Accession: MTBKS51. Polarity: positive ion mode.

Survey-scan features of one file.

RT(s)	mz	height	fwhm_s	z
25	117.936	3.6e1	36	-
29	186.960	3.4e1	6	-
36	130.968	5.9e1	19	-
41	112.114	7.4e1	4	-
42	129.140	7.1e1	5	-
43	239.968	1.1e2	3	-
43	328.898	8.8e1	3	1
43	526.900	8.8e1	3	-
43	643.877	8.1e1	3	-
43	671.837	7.1e1	3	-
43	123.043	6.4e1	4	-
43	269.947	6.2e1	2	-
43	644.862	6.0e1	3	-
43	133.001	5.9e1	3	-
43	770.848	4.1e1	3	-
43	115.991	3.6e1	3	-
43	116.988	3.5e1	4	-
43	670.841	1.3e2	3	-
43	263.935	1.2e2	4	-
43	216.952	9.7e1	3	-
43	524.904	8.9e1	2	-
43	270.948	8.6e1	3	-
43	672.835	8.0e1	3	1
43	658.852	8.0e1	3	1
43	411.923	7.9e1	4	-
43	110.267	7.6e1	3	-
43	222.907	7.3e1	4	-
43	415.877	7.0e1	3	-
43	399.908	6.7e1	4	-
43	572.834	6.2e1	4	-
43	238.885	6.2e1	3	-
43	224.907	6.1e1	3	-
43	525.906	6.0e1	4	-
43	110.313	5.9e1	3	-
43	105.005	5.6e1	4	-
43	544.876	5.4e1	3	-
43	682.819	4.5e1	4	-
43	416.883	4.2e1	3	-
43	687.821	3.6e1	3	-
44	428.899	1.3e2	3	-
44	183.966	1.3e2	4	-
44	201.975	1.3e2	4	-
44	265.932	8.7e1	3	-
44	100.025	7.9e1	4	-
44	558.859	7.8e1	4	-
44	149.955	7.3e1	4	-
44	284.927	6.2e1	4	-
44	296.946	6.2e1	3	-
44	151.951	4.4e1	3	-
44	559.853	3.4e1	2	-
44	298.943	3.9e1	3	-
44	130.019	3.8e1	3	-
47	700.633	1.1e2	2	-
50	222.032	1.2e2	3	-
50	131.057	1.2e2	3	-
50	446.763	7.6e1	3	-
50	133.060	6.3e1	4	-
50	106.052	5.9e1	3	-
51	184.072	6.4e1	4	-
51	105.112	1.2e2	4	-
51	104.357	9.9e1	2	-
51	102.054	8.1e1	3	-
52	642.967	4.5e1	4	-
52	189.135	3.4e1	2	-
52	113.074	3.7e1	3	-
53	564.211	1.0e2	3	-
53	263.086	6.0e1	3	-
54	115.088	4.4e1	3	-
54	405.010	3.3e1	4	-
54	605.016	5.0e1	4	-
55	265.013	5.4e1	5	-
55	427.094	1.1e2	3	-
56	361.140	1.3e2	3	-
56	1067.318	1.2e2	3	-
56	476.165	1.0e2	3	1
56	702.265	9.1e1	2	-
56	475.172	7.9e1	4	-
56	196.048	1.2e2	2	-
56	177.040	1.1e2	2	-
56	610.215	9.6e1	4	-
56	522.204	8.5e1	4	-
56	665.115	8.3e1	3	-
56	238.037	7.6e1	2	-
56	1006.235	7.0e1	2	-
56	821.173	5.2e1	5	-
56	418.159	5.0e1	4	-
56	189.042	4.9e1	6	-
56	887.256	4.9e1	2	-
56	638.211	4.9e1	3	-
56	637.224	4.9e1	3	-
56	301.116	4.8e1	2	-
56	1179.273	4.8e1	2	-
56	370.078	4.2e1	2	-
57	384.081	1.2e2	4	-
57	365.101	1.2e2	3	-
57	106.050	6.2e1	7	-
57	225.015	5.5e1	3	-
57	115.040	5.0e1	7	-
57	834.100	4.5e1	2	-
57	983.202	3.9e1	2	-
57	143.035	3.5e1	7	-
57	157.017	3.9e1	4	-
57	547.131	3.9e1	2	-
57	219.098	3.7e1	2	-
58	641.084	3.9e1	4	-
59	277.028	1.0e2	9	-
59	118.087	1.3e2	6	-
60	460.206	9.2e1	4	-
60	131.040	4.0e1	2	-
61	145.048	3.6e1	7	-
61	495.016	1.2e2	10	-
62	397.037	5.0e1	5	-
62	261.031	4.8e1	3	-
63	396.034	4.6e1	6	-
65	157.016	4.1e1	8	-
65	177.037	4.0e1	4	-
66	131.035	3.5e1	15	-
67	334.976	3.5e1	6	-
67	318.042	5.5e1	11	-
67	189.041	3.6e1	7	-
68	396.028	4.1e1	4	-
70	340.079	3.7e1	8	-
71	263.016	9.0e1	7	-
71	158.963	4.3e1	4	-
71	346.045	4.2e1	7	-
72	310.091	9.7e1	6	-
73	229.953	5.6e1	4	-
73	334.000	3.5e1	10	-
73	141.018	9.0e1	5	-
73	233.058	4.3e1	9	-
73	157.013	3.8e1	14	-
73	407.004	3.5e1	5	-
74	177.040	1.1e2	5	-
74	381.077	4.1e1	5	-
74	129.019	3.9e1	15	-
74	124.039	1.2e2	3	-
75	332.995	4.0e1	7	-
77	147.075	4.2e1	5	-
77	182.032	6.1e1	2	-
77	382.033	3.7e1	4	-
77	295.012	3.7e1	3	-
78	344.085	4.9e1	3	-
78	143.034	3.4e1	7	-
78	337.086	3.3e1	3	-
79	277.030	1.2e2	5	-
79	131.090	6.0e1	2	-
79	348.065	4.8e1	4	-
80	334.004	3.9e1	6	-
81	175.122	4.3e1	6	-
82	318.042	4.8e1	9	-
82	128.951	4.3e1	6	-
84	332.994	3.7e1	4	-
86	346.045	4.4e1	10	-
86	155.975	4.1e1	4	-
87	133.033	9.7e1	6	-
87	362.009	3.7e1	8	-
87	150.058	1.2e2	7	-
87	361.006	3.7e1	5	-
88	615.174	9.7e1	6	-
88	162.022	1.2e2	7	-
88	340.081	9.7e1	6	-
88	974.215	8.2e1	7	1
88	308.596	3.8e1	5	-
88	668.083	3.6e1	5	-
88	291.064	3.4e1	3	-
89	308.518	6.4e1	4	-
89	130.047	4.5e1	3	-
89	705.088	4.1e1	3	1
91	664.111	1.0e2	8	-
91	141.959	1.2e2	70	-
91	664.119	9.7e1	7	-
92	158.006	3.8e1	6	-
93	524.059	3.7e1	7	-
94	158.002	3.8e1	19	-
94	130.967	4.5e1	22	-
96	196.047	8.1e1	6	-
97	304.042	4.6e1	5	-
97	413.967	4.3e1	5	-
98	318.043	8.0e1	10	-
99	334.004	9.2e1	11	-
99	304.047	5.6e1	5	-
99	280.087	4.7e1	4	-
101	228.968	1.1e2	7	-
101	298.014	6.0e1	5	-
102	213.967	3.7e1	4	-
102	414.982	3.7e1	5	-
102	256.969	6.3e1	6	-
103	277.032	3.5e1	6	-
104	228.011	5.6e1	6	-
108	186.960	4.3e1	4	-
108	270.095	3.6e1	5	-
109	124.039	3.5e1	3	-
111	309.030	6.2e1	4	-
112	470.102	6.1e1	5	-
112	467.110	6.8e1	4	-
113	482.094	1.2e2	5	1
113	355.074	1.2e2	4	-
114	298.568	5.6e1	4	-
114	113.025	3.6e1	4	-
114	136.077	7.4e1	4	1
